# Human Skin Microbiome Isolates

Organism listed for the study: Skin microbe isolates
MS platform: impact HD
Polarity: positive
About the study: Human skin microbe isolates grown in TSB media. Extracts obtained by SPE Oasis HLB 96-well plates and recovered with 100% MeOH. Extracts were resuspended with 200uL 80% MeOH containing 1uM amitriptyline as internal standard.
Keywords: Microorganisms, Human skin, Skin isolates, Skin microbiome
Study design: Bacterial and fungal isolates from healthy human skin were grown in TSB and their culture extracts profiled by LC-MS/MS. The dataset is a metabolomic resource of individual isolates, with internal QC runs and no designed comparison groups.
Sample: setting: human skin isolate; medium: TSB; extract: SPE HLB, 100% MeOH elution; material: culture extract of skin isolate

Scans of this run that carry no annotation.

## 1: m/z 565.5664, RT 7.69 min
**BIG PEAKS [50-100%]** 282.265,310.299
**MID-SIZE PEAKS [15-50%]** 283.272,299.293,311.300,327.325
**SMALL PEAKS [0-15%]** 281.282,284.271,309.314,328.329,547.556,565.571

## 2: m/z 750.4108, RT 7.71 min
**BIG PEAKS [50-100%]** 709.380,710.385,711.381
**MID-SIZE PEAKS [15-50%]** 712.385
**SMALL PEAKS [0-15%]** 124.058,194.982,198.955,216.967,283.248,309.267,311.285,513.255,514.253,579.462,693.345,713.391,729.381,750.418

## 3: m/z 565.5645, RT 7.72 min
**BIG PEAKS [50-100%]** 282.265,310.298
**MID-SIZE PEAKS [15-50%]** 283.268,309.315,311.305,327.328
**SMALL PEAKS [0-15%]** 237.097,281.280,284.282,299.296,328.331

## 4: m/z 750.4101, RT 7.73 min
**BIG PEAKS [50-100%]** 709.383,711.383
**MID-SIZE PEAKS [15-50%]** 710.386,712.383
**SMALL PEAKS [0-15%]** 105.041,124.060,194.981,198.954,283.249,310.271,513.259,569.311,693.345,713.390

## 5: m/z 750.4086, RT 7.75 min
**BIG PEAKS [50-100%]** 709.382,711.384
**MID-SIZE PEAKS [15-50%]** 124.059,710.387,712.382
**SMALL PEAKS [0-15%]** 194.982,198.955,513.249,514.253,569.313,570.320,693.340,694.353,713.389

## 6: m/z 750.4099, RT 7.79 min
**BIG PEAKS [50-100%]** 709.381,710.385,711.380
**MID-SIZE PEAKS [15-50%]** 712.383
**SMALL PEAKS [0-15%]** 122.066,124.060,194.982,198.956,283.252,513.252,693.358,694.348,695.350,709.477,713.383,747.502

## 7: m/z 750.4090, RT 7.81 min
**BIG PEAKS [50-100%]** 709.382,711.381
**MID-SIZE PEAKS [15-50%]** 710.386,712.388
**SMALL PEAKS [0-15%]** 124.060,194.985,198.955,513.254,569.317,695.346,713.390,750.412

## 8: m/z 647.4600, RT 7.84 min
**BIG PEAKS [50-100%]** 647.459
**MID-SIZE PEAKS [15-50%]** 347.166,441.284
**SMALL PEAKS [0-15%]** 133.075,147.091,189.143,291.102,292.103,329.156,385.220,403.229,442.290,479.267,591.395,608.423,609.428,645.312,645.553

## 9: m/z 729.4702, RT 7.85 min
**BIG PEAKS [50-100%]** 194.983
**MID-SIZE PEAKS [15-50%]** 685.432
**SMALL PEAKS [0-15%]** 176.976,195.987,198.950,237.208,535.470,537.475,538.490,559.469,648.554,686.445,687.439,726.456,729.470

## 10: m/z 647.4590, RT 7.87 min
**BIG PEAKS [50-100%]** 647.460
**MID-SIZE PEAKS [15-50%]** 347.167,441.283
**SMALL PEAKS [0-15%]** 133.073,147.091,189.144,235.038,291.101,348.168,367.133,385.228,386.228,403.241,442.290,474.305,585.527,591.392,608.419,609.429,610.429,645.341,645.547

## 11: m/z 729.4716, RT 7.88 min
**BIG PEAKS [50-100%]** 194.982
**MID-SIZE PEAKS [15-50%]** 685.436
**SMALL PEAKS [0-15%]** 109.071,151.122,176.969,184.872,195.080,195.986,297.263,519.247,535.471,536.476,537.483,538.489,557.450,558.456,686.433,687.438,729.473

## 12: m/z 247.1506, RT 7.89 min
**BIG PEAKS [50-100%]** 124.059
**MID-SIZE PEAKS [15-50%]** 148.062
**SMALL PEAKS [0-15%]** 83.027,98.030,107.030,120.050,154.050,165.090

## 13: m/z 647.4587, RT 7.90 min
**BIG PEAKS [50-100%]** 647.459
**MID-SIZE PEAKS [15-50%]** 347.167,441.287
**SMALL PEAKS [0-15%]** 133.077,147.093,189.143,291.101,348.172,349.193,385.217,386.225,403.235,404.239,442.288,443.293,480.270,530.367,591.397,592.402,608.425,609.424,644.508,645.364,645.557

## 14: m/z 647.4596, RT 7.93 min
**BIG PEAKS [50-100%]** 647.459
**MID-SIZE PEAKS [15-50%]** 441.285
**SMALL PEAKS [0-15%]** 147.092,189.145,291.102,347.168,348.177,385.218,403.237,442.289,476.180,530.383,585.533,591.408,592.409,608.425,645.326,645.547

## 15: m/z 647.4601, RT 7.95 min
**BIG PEAKS [50-100%]** 647.458
**MID-SIZE PEAKS [15-50%]** 347.166,441.286,608.421
**SMALL PEAKS [0-15%]** 147.091,189.144,196.973,291.098,292.103,348.166,385.226,403.242,442.289,591.392,592.395,609.419,645.322,645.487,645.552

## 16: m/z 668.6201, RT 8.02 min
**BIG PEAKS [50-100%]** 283.249,311.283
**MID-SIZE PEAKS [15-50%]** 284.252,312.284,668.621
**SMALL PEAKS [0-15%]** 133.951,297.267,665.358,666.357

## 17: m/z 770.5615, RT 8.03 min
**BIG PEAKS [50-100%]** 283.251,311.284,770.561
**MID-SIZE PEAKS [15-50%]** 284.253,312.287,340.312,341.314,368.345
**SMALL PEAKS [0-15%]** 194.983,198.951,369.347,380.308,408.334,646.570,647.581,767.425,767.483,768.494

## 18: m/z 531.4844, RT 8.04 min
**BIG PEAKS [50-100%]** 531.485
**SMALL PEAKS [0-15%]** 307.096,363.162,529.282

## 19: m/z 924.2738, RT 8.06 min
**BIG PEAKS [50-100%]** 355.061
**MID-SIZE PEAKS [15-50%]** 299.050,356.060,357.056,359.020,371.092,429.082
**SMALL PEAKS [0-15%]** 167.031,223.047,225.025,281.040,284.997,297.067,300.051,341.010,358.059,360.022,361.021,372.094,373.089,374.079,415.029,430.079,431.079,432.076,445.118,446.114,447.111

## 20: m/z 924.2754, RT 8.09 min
**BIG PEAKS [50-100%]** 355.060
**MID-SIZE PEAKS [15-50%]** 284.994,299.051,356.061,357.056,359.021,371.094,429.081,430.086
**SMALL PEAKS [0-15%]** 149.020,223.044,224.048,225.026,281.036,285.997,297.068,300.049,341.007,358.062,360.021,361.016,372.090,373.088,431.081,445.117,446.113,447.105,753.462

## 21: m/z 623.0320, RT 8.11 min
**BIG PEAKS [50-100%]** 540.004,623.031
**MID-SIZE PEAKS [15-50%]** 393.962,413.970,455.982,475.990,477.985,558.016
**SMALL PEAKS [0-15%]** 287.934,289.930,291.925,292.908,311.938,329.947,331.943,333.939,351.950,353.947,373.956,391.968,395.958,411.978,415.967,457.979,478.984,541.005,559.020

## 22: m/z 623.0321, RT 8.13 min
**BIG PEAKS [50-100%]** 540.003,623.031
**MID-SIZE PEAKS [15-50%]** 331.942,393.963,413.971,455.982,475.988,477.984,558.015
**SMALL PEAKS [0-15%]** 125.964,267.926,269.922,287.936,289.932,290.913,291.924,329.947,333.941,351.950,352.934,353.945,373.953,395.959,415.966,457.978,478.984,541.009,559.016

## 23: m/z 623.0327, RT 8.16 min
**BIG PEAKS [50-100%]** 540.004,623.033
**MID-SIZE PEAKS [15-50%]** 393.962,413.970,455.984,475.988,477.986,558.017
**SMALL PEAKS [0-15%]** 125.965,269.922,287.934,289.930,290.914,291.925,311.936,329.948,331.942,333.940,349.954,351.950,353.946,373.955,395.959,411.975,415.966,457.979,494.003,541.006

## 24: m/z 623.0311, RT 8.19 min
**BIG PEAKS [50-100%]** 540.004,623.031
**MID-SIZE PEAKS [15-50%]** 393.963,413.971,455.983,475.990,477.985,558.017
**SMALL PEAKS [0-15%]** 125.964,269.922,287.934,289.930,290.915,291.926,309.938,311.935,329.946,331.942,333.939,351.951,353.945,373.956,391.966,395.962,415.966,457.981,541.007,559.016

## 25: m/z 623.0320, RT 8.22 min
**BIG PEAKS [50-100%]** 540.003,623.031
**MID-SIZE PEAKS [15-50%]** 331.944,393.963,413.970,455.981,475.989,477.984,558.014
**SMALL PEAKS [0-15%]** 125.963,245.921,287.934,289.930,290.913,291.926,309.940,329.948,333.939,351.949,352.937,353.945,371.959,373.955,395.960,411.973,415.964,457.979,541.007

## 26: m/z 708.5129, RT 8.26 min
**BIG PEAKS [50-100%]** 495.262,551.326,607.390,663.455
**MID-SIZE PEAKS [15-50%]** 496.264,552.329,608.394,664.459
**SMALL PEAKS [0-15%]** 197.060,383.125,439.195,440.205,497.273,535.465,537.486,553.337,609.399,665.462,705.461,706.379

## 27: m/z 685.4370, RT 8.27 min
**BIG PEAKS [50-100%]** 685.437

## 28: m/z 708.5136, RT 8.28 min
**BIG PEAKS [50-100%]** 495.262,551.326,607.391
**MID-SIZE PEAKS [15-50%]** 439.196,496.265,552.330,608.392,663.454,664.457
**SMALL PEAKS [0-15%]** 383.140,440.202,497.269,535.467,553.335,593.545,609.393,665.461

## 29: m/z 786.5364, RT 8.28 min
**BIG PEAKS [50-100%]** 124.059,495.263,551.326
**MID-SIZE PEAKS [15-50%]** 105.039,122.069,552.330,607.391,608.396,663.455,664.458
**SMALL PEAKS [0-15%]** 106.043,125.061,194.980,297.266,439.201,496.269,497.273,553.334,609.394,665.458,666.458,784.124

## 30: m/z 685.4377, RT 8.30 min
**BIG PEAKS [50-100%]** 685.437
